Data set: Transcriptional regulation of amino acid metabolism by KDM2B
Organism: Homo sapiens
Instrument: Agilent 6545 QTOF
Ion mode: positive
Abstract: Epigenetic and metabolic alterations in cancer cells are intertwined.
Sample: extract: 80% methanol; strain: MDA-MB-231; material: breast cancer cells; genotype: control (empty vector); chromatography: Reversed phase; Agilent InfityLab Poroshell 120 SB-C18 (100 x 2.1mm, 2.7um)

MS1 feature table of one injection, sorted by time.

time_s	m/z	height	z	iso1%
61	302.9702	2.1e5	-	-
61	332.9626	2.1e5	-	-
61	112.0062	2.0e5	-	-
61	182.9615	2.0e5	-	-
61	314.9522	1.8e5	-	-
61	126.9365	1.7e5	-	-
61	401.9389	1.7e5	-	-
62	110.0088	1.4e6	-	-
62	140.9522	8.3e5	-	-
62	174.9750	6.9e5	-	-
62	181.0014	6.5e5	-	-
62	132.0765	4.5e5	-	-
62	305.1475	3.4e5	-	-
62	217.2018	2.7e5	-	-
62	114.0913	2.1e5	-	-
62	311.1410	1.8e5	-	-
62	258.9269	1.6e5	-	-
62	282.9754	9.8e5	-	-
62	282.1266	6.5e5	-	-
62	266.9267	5.5e5	-	-
62	250.9494	4.9e5	-	-
63	454.9113	1.6e6	1	26
63	522.8982	1.3e6	-	-
63	334.9139	8.6e5	-	-
63	402.9007	7.1e5	-	-
63	470.8887	7.0e5	-	-
63	170.9572	6.9e5	-	-
63	156.9773	3.2e5	-	-
64	205.9566	1.3e6	-	-
64	590.8852	1.2e6	-	-
64	726.8608	8.9e5	-	-
64	794.8484	7.2e5	-	-
64	225.2045	7.1e5	-	-
64	156.0764	5.3e5	-	-
64	606.8619	4.2e5	-	-
64	424.8958	1.6e6	-	-
64	589.8847	1.6e6	-	-
64	492.8832	1.4e6	-	-
64	560.8692	1.2e6	1	18
64	628.8556	1.2e6	1	23
